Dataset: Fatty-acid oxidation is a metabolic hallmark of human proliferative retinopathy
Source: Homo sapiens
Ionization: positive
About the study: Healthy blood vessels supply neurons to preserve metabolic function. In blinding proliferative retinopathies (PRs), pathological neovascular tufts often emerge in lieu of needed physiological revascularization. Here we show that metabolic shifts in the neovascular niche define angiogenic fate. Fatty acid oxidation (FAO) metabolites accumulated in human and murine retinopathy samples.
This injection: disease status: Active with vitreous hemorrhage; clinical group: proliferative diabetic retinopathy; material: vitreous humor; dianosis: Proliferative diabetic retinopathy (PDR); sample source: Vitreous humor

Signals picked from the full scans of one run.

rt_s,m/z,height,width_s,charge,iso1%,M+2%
521,151.246,1.6e5,6,-,-,-
521,73.532,1.6e5,3,-,-,-
521,355.980,1.5e5,4,1,39,55
521,250.950,1.2e5,7,-,-,-
521,124.041,4.1e5,6,-,-,-
521,197.041,3.7e5,4,1,13,14
522,83.060,1.5e6,4,1,3,-
522,262.128,7.5e5,5,1,10,-
522,163.123,4.8e5,5,1,14,-
522,141.051,2.7e5,6,-,-,-
522,262.165,2.7e5,5,-,-,-
522,238.067,1.5e5,4,-,-,-
522,98.096,1.3e5,5,-,-,-
522,130.069,1.6e6,4,1,8,-
522,166.053,1.6e5,3,-,-,-
522,323.091,1.2e5,7,-,-,-
523,245.161,5.8e5,4,1,15,-
523,151.039,2.2e5,7,-,-,-
524,152.038,1.9e6,4,-,-,-
524,171.149,1.7e6,6,-,-,-
524,130.086,4.5e5,5,-,-,-
524,100.076,4.3e5,13,-,-,-
524,84.960,2.6e5,3,-,-,-
525,203.139,6.2e5,4,-,-,-
525,166.053,2.2e5,4,-,-,-
525,217.107,6.7e5,21,-,-,-
526,216.951,1.5e5,5,-,-,-
527,102.034,1.4e6,2,-,-,-
527,90.526,1.4e6,2,-,-,-
527,239.966,5.7e5,4,1,11,12
527,100.076,4.0e5,9,-,-,-
527,257.977,2.3e5,4,-,-,-
527,198.940,1.3e5,4,-,-,-
527,204.117,9.0e5,5,-,-,-
527,330.170,4.0e5,4,2,37,-
527,81.521,3.1e5,2,-,-,-
527,176.128,1.6e5,6,-,-,-
528,172.133,4.0e5,6,-,-,-
528,280.993,2.9e5,4,-,-,-
528,167.009,1.5e5,4,-,-,-
528,145.049,1.3e6,3,1,8,-
528,70.013,2.2e5,6,-,-,-
528,230.186,2.0e5,4,-,-,-
528,112.978,1.2e5,11,-,-,-
529,129.979,9.1e5,10,-,-,-
529,85.028,8.7e5,3,-,-,-
529,296.971,8.4e5,9,1,8,-
529,171.006,4.9e5,11,1,5,-
529,152.947,4.8e5,17,-,-,-
529,88.953,1.8e5,9,-,-,-
529,218.910,1.6e5,8,-,-,-
529,339.068,1.6e5,9,-,-,-
529,203.790,1.5e5,4,1,18,-
529,259.937,1.4e5,7,-,-,-
529,183.005,1.3e5,5,-,-,-
529,102.970,1.3e5,12,-,-,-
529,91.027,1.2e5,7,-,-,-
530,226.105,1.5e6,4,1,10,-
530,205.120,6.7e5,5,1,11,-
530,242.079,4.8e5,5,1,13,-
530,203.793,3.0e5,5,1,9,-
530,474.833,2.1e5,6,-,-,-
530,102.535,1.8e5,4,-,-,-
530,126.983,1.5e5,13,-,-,-
530,185.023,7.9e5,10,-,-,-
530,273.955,7.2e5,9,-,-,-
530,282.905,6.3e5,19,-,-,-
531,160.133,1.1e6,5,1,10,-
531,232.928,9.0e5,9,1,7,-
531,111.039,7.6e5,9,-,-,-
531,94.065,4.6e5,5,1,5,-
531,344.875,4.5e5,8,-,-,-
531,79.018,3.2e5,6,-,-,-
531,385.902,3.2e5,8,1,9,-
531,168.010,1.6e5,9,-,-,-
531,90.526,1.8e6,7,-,-,-
531,205.129,4.5e5,4,-,-,-
531,193.974,2.6e5,14,-,-,-
531,250.178,2.3e5,18,-,-,-
531,412.862,1.7e5,9,-,-,-
531,97.991,1.7e5,9,-,-,-
531,167.009,1.7e5,9,-,-,-
532,208.039,9.3e5,12,1,9,-
532,122.547,7.8e5,8,-,-,-
532,323.931,2.0e5,12,-,-,-
532,156.102,1.6e5,4,-,-,-
532,153.066,1.3e5,4,-,-,-
532,99.531,4.9e5,12,-,-,-
532,205.120,2.9e5,2,-,-,-
532,102.535,1.8e5,6,-,-,-
532,300.915,1.7e5,14,-,-,-
533,144.982,1.4e6,38,-,-,-
533,362.886,2.4e5,8,-,-,-
533,273.144,1.5e5,6,-,-,-
533,129.052,1.3e5,8,-,-,-
533,157.083,1.2e5,19,-,-,-
533,146.117,1.7e6,2,-,-,-
533,217.107,6.3e5,16,-,-,-
533,394.858,1.8e5,12,-,-,-
534,138.055,3.3e5,2,-,-,-
534,266.152,1.2e5,13,-,-,-
534,262.165,1.1e6,7,1,12,-
536,171.149,1.6e6,4,-,-,-
536,83.060,6.5e5,31,-,-,-
536,229.129,4.2e5,6,1,12,-
537,160.037,6.3e5,4,-,-,-
537,176.011,4.1e5,4,-,-,-
537,203.139,2.1e5,5,-,-,-
537,302.134,1.2e5,4,-,-,-
537,235.169,1.2e5,8,-,-,-
538,248.149,1.4e6,5,1,12,-
538,244.014,3.2e5,5,-,-,-
538,123.092,6.4e5,9,1,8,-
539,125.021,2.2e5,5,-,-,-
539,81.521,1.8e5,8,-,-,-
539,267.137,1.2e5,4,-,-,-
539,300.201,1.8e5,2,-,-,-
539,102.091,1.7e5,5,-,-,-
539,109.101,1.3e5,5,-,-,-
540,200.068,4.5e5,5,-,-,-
540,218.110,1.6e5,3,-,-,-
541,163.109,1.1e6,6,-,-,-
541,161.877,2.8e5,6,-,-,-
541,323.217,2.6e5,4,-,-,-
541,345.199,1.3e5,2,-,-,-
541,162.347,9.8e5,6,1,4,-
541,188.128,7.7e5,5,-,-,-
541,161.879,6.1e5,6,-,-,-
541,143.081,4.1e5,4,-,-,-
541,353.219,2.7e5,9,1,13,-
541,103.039,2.3e5,5,-,-,-
541,161.114,1.9e5,4,-,-,-
541,161.785,1.3e5,2,-,-,-
542,163.110,9.7e5,3,1,10,22
542,163.118,6.5e5,5,-,-,-
542,176.128,4.8e5,5,-,-,-
542,220.934,2.1e5,14,-,-,-
542,269.124,1.9e5,4,-,-,-
542,301.173,5.9e5,4,1,17,-
542,350.892,2.8e5,23,-,-,-
543,162.122,2.5e5,7,-,-,-
543,162.058,2.5e5,5,-,-,-
543,279.191,6.2e5,4,1,13,-
544,156.042,1.5e6,6,-,-,-
544,141.000,9.5e5,23,-,-,-
544,119.083,5.2e5,5,-,-,-
544,235.165,2.6e5,4,1,11,-
547,149.023,6.0e5,3,-,-,-
547,214.095,1.2e5,15,-,-,-
547,144.982,1.2e6,2,-,-,-
548,288.922,2.1e5,14,-,-,-
548,220.118,1.6e5,5,-,-,-
549,245.149,8.5e5,5,1,13,-
549,84.960,1.4e6,7,-,-,-
549,144.982,1.3e6,10,-,-,-
550,241.031,4.3e5,8,1,8,9
550,129.052,1.2e5,10,-,-,-
553,114.066,4.6e5,11,-,-,-
553,100.076,4.4e5,5,-,-,-
553,138.055,3.3e5,3,-,-,-
553,171.149,1.7e6,6,-,-,-
553,217.107,7.0e5,7,-,-,-
553,116.071,3.9e5,3,-,-,-
553,212.074,2.5e5,78,-,-,-
553,229.118,2.2e5,7,1,16,-
553,250.165,1.5e5,4,1,11,-
554,141.000,8.9e5,12,-,-,-
554,292.198,1.4e5,7,-,-,-
554,190.107,1.3e5,4,-,-,-
555,281.053,2.6e5,8,-,-,-
555,259.071,3.9e5,7,1,11,-
555,300.098,1.4e5,6,-,-,-
556,158.092,1.3e6,3,1,7,3
556,175.382,3.3e5,7,-,-,-
556,409.159,2.5e5,6,-,-,-
556,254.092,2.2e5,6,-,-,-
556,174.857,1.9e5,7,-,-,-
556,583.271,1.2e5,4,-,-,-
556,176.116,1.9e6,7,1,7,-
556,349.230,1.6e6,5,1,13,-
556,157.108,3.2e5,6,-,-,-
556,387.177,2.8e5,6,1,18,-
556,127.098,1.7e5,7,-,-,-
556,405.150,1.6e5,4,-,-,-
556,561.289,1.4e5,3,-,-,-
556,415.176,1.2e5,5,-,-,-
557,171.149,1.6e6,2,-,-,-
557,130.097,1.3e6,5,1,5,-
557,179.090,5.6e5,6,1,10,-
557,213.075,4.6e5,6,-,-,-
557,393.194,4.1e5,4,1,20,-
557,180.074,1.8e5,6,-,-,-
557,403.150,1.6e5,5,-,-,-
557,217.107,8.0e5,14,-,-,-
557,149.023,6.3e5,26,-,-,-
558,219.083,8.7e5,8,1,8,-
558,276.101,1.6e5,6,-,-,-
558,175.112,2.4e5,4,-,-,-
558,175.127,1.9e5,3,-,-,-
558,266.160,1.4e5,5,-,-,-
559,132.102,1.7e6,3,1,7,-
559,189.134,1.3e6,6,-,-,-
560,70.065,5.6e5,3,-,-,-
560,190.138,1.3e5,4,-,-,-
561,118.065,6.9e5,30,-,-,-
561,175.116,3.1e5,4,-,-,-
561,332.229,1.6e5,5,-,-,-
561,139.112,1.2e5,4,-,-,-
562,239.031,2.1e5,6,-,-,-
562,258.076,1.4e5,3,-,-,-
563,287.196,7.5e5,4,1,16,-
563,217.049,1.9e5,6,-,-,-
563,182.058,1.7e5,6,-,-,-
563,115.087,1.5e6,4,-,-,-
563,166.084,1.4e6,4,1,8,-
563,177.061,5.4e5,6,-,-,-
564,155.079,2.9e5,8,-,-,-
564,214.084,1.3e5,5,-,-,-
564,144.105,8.6e5,6,-,-,-
565,288.922,1.2e5,4,-,-,-
565,147.113,1.3e6,2,-,-,-
565,141.113,1.7e5,7,-,-,-
566,141.001,7.9e5,6,-,-,-
566,176.122,1.6e6,7,-,-,-
566,171.149,1.6e6,7,-,-,-
566,84.960,7.1e5,5,-,-,-
566,110.071,4.8e5,2,-,-,-
566,201.160,1.2e5,5,-,-,-
567,212.103,1.4e6,3,-,-,-
567,178.058,1.2e6,2,-,-,-
567,129.102,4.5e5,2,-,-,-
567,84.081,1.7e6,2,-,-,-
567,115.087,1.4e6,6,1,5,-
567,144.982,9.0e5,9,-,-,-
567,70.065,6.5e5,4,-,-,-
568,226.086,1.8e5,7,-,-,-
568,253.047,1.9e5,9,-,-,-
569,129.102,1.6e6,3,1,6,-
569,191.076,1.4e6,6,1,6,-
569,72.081,2.8e5,3,-,-,-
569,147.316,1.2e5,5,-,-,-
569,231.065,4.4e5,7,-,-,-
569,331.165,3.5e5,5,1,17,-
569,148.110,3.2e5,4,-,-,-
569,114.066,3.0e5,46,-,-,-
569,132.077,2.5e5,7,-,-,-
569,359.164,2.5e5,5,-,-,-
569,175.115,1.8e5,7,-,-,-
569,521.234,1.7e5,4,-,-,-
569,101.107,1.6e5,5,-,-,-
569,477.271,1.6e5,4,-,-,-
569,275.160,1.4e5,4,-,-,-
570,147.115,2.9e5,4,-,-,-
570,353.147,1.8e5,6,1,19,-
570,147.116,2.8e5,4,-,-,-
570,157.074,2.6e5,8,-,-,-
570,147.117,1.5e5,4,-,-,-
570,340.129,1.2e5,7,-,-,-
571,194.033,1.7e5,10,-,-,-
571,204.134,1.2e5,5,-,-,-
571,179.005,1.5e5,5,-,-,-
572,72.081,6.4e5,5,-,-,-
572,226.116,1.6e5,5,-,-,-
572,248.113,1.3e5,4,-,-,-
572,219.170,1.2e5,5,-,-,-
572,200.040,6.7e5,5,-,-,-
572,156.073,1.5e5,4,-,-,-
573,215.139,6.3e5,10,1,13,-
573,205.155,3.6e5,5,1,10,-
574,156.080,1.7e5,9,-,-,-
575,171.149,1.7e6,5,-,-,-
575,83.060,5.3e5,70,-,-,-
575,167.013,1.5e6,42,-,-,-
575,200.040,6.8e5,8,-,-,-
575,166.086,3.2e5,5,-,-,-
575,240.029,1.9e5,12,-,-,-
575,262.011,1.3e5,12,-,-,-
577,144.982,8.2e5,5,-,-,-
577,84.960,6.2e5,9,-,-,-
577,217.154,2.5e5,6,1,11,-
577,325.160,1.2e5,7,-,-,-
577,111.055,1.2e5,14,-,-,-
578,191.139,3.5e5,5,1,9,-
578,203.139,3.5e5,5,1,10,-
578,225.121,1.7e5,5,-,-,-
579,141.000,8.8e5,11,-,-,-
579,217.107,7.2e5,14,-,-,-
581,118.065,7.0e5,19,-,-,-
581,149.023,6.5e5,11,-,-,-
582,84.960,6.8e5,9,-,-,-
582,230.152,2.5e5,5,1,10,-
582,144.982,8.6e5,5,-,-,-
583,217.107,7.0e5,2,-,-,-
584,171.149,1.6e6,5,-,-,-
586,130.086,1.8e6,2,-,-,-
586,141.000,9.2e5,8,-,-,-
586,217.107,6.3e5,4,-,-,-
587,114.091,7.3e5,6,-,-,-
587,302.135,5.7e5,8,1,15,-
588,116.107,1.2e5,7,-,-,-
588,183.110,5.6e5,5,1,6,7
588,205.092,4.1e5,6,1,9,-
588,204.147,4.0e5,5,1,10,-
588,172.108,2.6e5,5,1,8,-
589,141.000,9.1e5,11,-,-,-
589,114.091,6.9e5,4,-,-,-
589,84.081,2.6e5,6,-,-,-
589,143.118,1.6e5,31,1,12,-
589,267.063,1.4e5,5,-,-,-
589,245.081,1.3e5,5,-,-,-
589,225.132,1.2e5,6,-,-,-
591,203.175,1.5e5,4,-,-,-
593,178.086,6.1e5,5,1,10,-
594,114.091,7.5e5,12,-,-,-
594,214.095,1.3e5,38,-,-,-
597,265.112,1.4e5,6,-,-,-
598,170.092,1.8e6,2,-,-,-
601,188.176,1.3e6,9,1,9,-
601,171.149,1.7e6,37,-,-,-
601,141.000,8.6e5,3,-,-,-
601,214.056,2.8e5,8,1,7,-
602,84.960,4.8e5,5,-,-,-
602,126.103,1.8e5,7,-,-,-
602,401.099,1.3e5,7,-,-,-
603,149.023,6.2e5,19,-,-,-
603,100.076,4.4e5,151,-,-,-
603,171.089,1.8e5,7,1,9,-
604,152.071,2.5e5,37,-,-,-
605,217.107,7.2e5,16,-,-,-
605,170.096,1.5e5,37,-,-,-
606,84.960,4.9e5,4,-,-,-
606,244.111,1.5e5,5,-,-,-
606,214.084,1.2e5,19,-,-,-
608,118.065,6.6e5,12,-,-,-
610,241.154,1.5e6,30,1,12,-
612,144.982,7.8e5,2,-,-,-
613,288.922,1.8e5,195,-,-,-
614,191.139,3.6e5,9,1,9,-
617,125.986,1.9e6,13,-,-,-
617,178.086,1.8e5,6,1,10,-
617,214.085,1.2e5,3,-,-,-
619,144.982,7.2e5,15,-,-,-
621,217.107,8.1e5,46,-,-,-
621,149.023,6.4e5,12,-,-,-
623,141.959,3.7e5,114,-,-,-
624,176.147,1.5e6,6,1,3,-
624,197.126,2.8e5,6,1,11,-
624,130.123,1.2e5,6,-,-,-
625,130.086,7.4e5,6,1,6,-
626,118.065,6.6e5,16,-,-,-
626,252.134,3.7e5,7,1,12,-
626,152.071,2.0e5,57,-,-,-
626,198.124,1.4e6,6,1,10,-
626,236.079,1.7e5,6,-,-,-
627,220.105,7.0e5,6,1,9,-
627,154.134,2.2e5,6,1,11,6
628,114.091,7.8e5,48,-,-,-
628,214.056,1.4e5,20,-,-,-
629,149.023,6.0e5,6,-,-,-
629,124.087,5.0e5,24,1,8,-
630,118.065,6.7e5,6,-,-,-
630,104.107,1.3e6,5,1,6,-
631,280.092,1.5e6,5,1,9,-
631,192.074,5.0e5,18,-,-,-
631,113.107,2.9e5,8,-,-,-
631,296.066,1.5e5,4,-,-,-
632,125.986,1.7e6,3,-,-,-
632,149.023,5.8e5,3,-,-,-
636,164.074,2.3e5,8,1,7,-
636,102.055,1.6e5,9,-,-,-
637,214.084,1.2e5,10,-,-,-
638,149.023,6.2e5,18,-,-,-
638,241.129,1.3e5,5,1,12,-
639,125.986,1.8e6,8,-,-,-
639,171.149,1.6e6,62,-,-,-
639,175.119,6.0e5,51,1,7,-
639,141.000,9.7e5,42,-,-,-
642,125.986,1.7e6,24,-,-,-
642,83.060,4.2e5,60,-,-,-
643,214.084,1.3e5,10,-,-,-
646,159.149,3.6e5,6,1,7,-
646,224.139,1.4e5,6,1,10,-
647,260.197,4.6e5,6,1,11,-
648,118.065,6.7e5,26,-,-,-
654,217.107,7.2e5,5,-,-,-
654,114.091,6.9e5,7,-,-,-
656,149.023,5.8e5,5,-,-,-
657,246.181,5.2e5,5,1,13,-
657,224.139,1.6e5,6,-,-,-
659,141.000,9.6e5,15,-,-,-
659,144.982,6.9e5,52,-,-,-
659,216.085,7.3e5,228,-,-,-
660,217.107,6.7e5,4,-,-,-
662,217.107,6.4e5,2,-,-,-
666,125.986,1.6e6,4,-,-,-
668,217.107,7.5e5,6,-,-,-
668,149.023,6.6e5,19,-,-,-
668,214.095,1.5e5,39,-,-,-
670,114.091,7.5e5,29,-,-,-
671,125.986,1.6e6,7,-,-,-
